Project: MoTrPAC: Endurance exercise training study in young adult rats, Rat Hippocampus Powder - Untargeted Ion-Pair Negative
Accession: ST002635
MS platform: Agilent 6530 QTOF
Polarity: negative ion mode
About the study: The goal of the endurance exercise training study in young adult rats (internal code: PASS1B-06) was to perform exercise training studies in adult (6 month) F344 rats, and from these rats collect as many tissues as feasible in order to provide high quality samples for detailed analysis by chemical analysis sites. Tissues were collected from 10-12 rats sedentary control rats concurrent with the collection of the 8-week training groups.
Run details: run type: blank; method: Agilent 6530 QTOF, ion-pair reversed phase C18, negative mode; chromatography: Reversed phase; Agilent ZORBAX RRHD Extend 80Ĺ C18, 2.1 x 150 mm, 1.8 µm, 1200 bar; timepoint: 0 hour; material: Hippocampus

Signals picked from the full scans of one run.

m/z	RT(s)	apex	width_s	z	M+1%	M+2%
708.496	1015	1.7e3	25	-	-	-
878.657	1015	1.3e3	36	-	-	-
955.655	1015	1.1e3	16	-	-	-
848.524	1015	1.0e3	21	-	-	-
1132.493	1015	1.0e3	44	-	-	-
833.665	1015	8.0e2	16	-	-	-
1183.462	1015	7.8e2	41	-	-	-
963.536	1016	1.3e3	19	-	-	-
280.159	1016	1.2e3	7	-	-	-
1101.713	1016	9.2e2	35	-	-	-
965.507	1016	7.7e2	7	-	-	-
601.945	1016	7.6e2	18	-	-	-
799.684	1016	6.9e2	23	-	-	-
835.651	1016	6.7e2	16	-	-	-
590.398	1016	6.7e2	10	-	-	-
901.593	1017	1.4e3	21	-	-	-
654.599	1017	8.3e2	10	-	-	-
377.191	1018	9.8e2	15	-	-	-
496.310	1018	9.4e2	14	-	-	-
924.870	1018	8.5e2	24	-	-	-
931.758	1018	8.4e2	37	-	-	-
1077.502	1018	8.0e2	9	-	-	-
706.546	1019	1.1e3	18	-	-	-
925.558	1019	1.1e3	11	-	-	-
725.632	1019	1.0e3	9	-	-	-
1042.845	1019	7.5e2	4	-	-	-
468.282	1019	6.6e2	21	-	-	-
510.254	1020	1.5e3	8	-	-	-
833.570	1020	1.5e3	6	-	-	-
428.251	1020	1.4e3	10	-	-	-
1048.503	1020	1.2e3	10	-	-	-
516.966	1020	9.2e2	31	-	-	-
783.552	1020	9.1e2	12	-	-	-
620.199	1020	7.2e2	7	-	-	-
847.526	1021	2.0e3	6	-	-	-
847.577	1021	1.9e3	6	-	-	-
674.496	1021	1.4e3	6	-	-	-
1048.465	1021	1.4e3	16	-	-	-
1082.835	1021	1.4e3	11	1	60	-
425.276	1021	1.2e3	18	-	-	-
431.226	1021	1.2e3	8	-	-	-
617.225	1021	1.1e3	8	-	-	-
920.528	1021	1.0e3	26	-	-	-
932.569	1021	8.3e2	12	-	-	-
671.521	1022	1.9e3	7	1	51	-
613.558	1022	1.9e3	7	1	60	-
312.172	1022	1.7e3	8	-	-	-
929.532	1022	1.6e3	13	-	-	-
888.638	1022	1.5e3	18	1	43	-
538.197	1022	1.4e3	8	-	-	-
821.500	1022	1.1e3	20	-	-	-
832.665	1022	9.0e2	14	-	-	-
465.175	1022	8.7e2	5	-	-	-
961.597	1022	7.7e2	8	-	-	-
992.526	1022	7.5e2	36	-	-	-
1074.472	1022	7.4e2	15	-	-	-
611.275	1022	6.8e2	8	-	-	-
757.654	1022	6.6e2	8	1	73	-
1029.874	1023	1.8e3	16	1	81	50
954.646	1023	1.8e3	12	-	-	-
939.582	1023	9.9e2	6	-	-	-
876.623	1023	9.6e2	11	-	-	-
426.279	1023	9.2e2	8	-	-	-
879.657	1023	8.9e2	28	-	-	-
676.824	1023	8.7e2	14	-	-	-
1016.734	1023	6.9e2	4	-	-	-
925.856	1023	6.8e2	6	-	-	-
570.332	1024	9.2e2	20	-	-	-
898.624	1024	8.6e2	16	-	-	-
952.527	1024	7.6e2	12	-	-	-
835.647	1024	7.5e2	14	-	-	-
851.644	1024	6.9e2	17	-	-	-
1034.536	1025	6.6e2	4	-	-	-
833.566	1026	1.7e3	12	-	-	-
572.312	1026	1.1e3	13	-	-	-
931.537	1026	9.6e2	22	-	-	-
749.613	1026	8.6e2	11	-	-	-
892.626	1026	8.6e2	14	-	-	-
495.139	1026	8.1e2	10	-	-	-
815.543	1026	6.7e2	9	-	-	-
836.551	1027	1.8e3	35	-	-	-
884.742	1027	1.1e3	16	-	-	-
729.515	1027	9.7e2	20	-	-	-
878.557	1028	1.7e3	38	-	-	-
904.524	1028	1.1e3	25	-	-	-
904.573	1028	9.2e2	37	-	-	-
559.956	1028	8.2e2	18	-	-	-
877.659	1028	8.2e2	30	-	-	-
901.587	1029	1.6e3	12	-	-	-
837.562	1029	1.5e3	39	-	-	-
494.333	1029	1.3e3	6	-	-	-
545.282	1029	1.0e3	15	-	-	-
899.609	1029	9.8e2	9	-	-	-
734.618	1030	2.0e3	25	-	-	-
1020.579	1030	1.1e3	16	1	65	-
925.572	1030	8.3e2	7	-	-	-
718.012	1030	7.7e2	11	-	-	-
852.622	1030	7.6e2	10	-	-	-
741.523	1030	7.2e2	19	-	-	-
968.639	1030	6.8e2	10	-	-	-
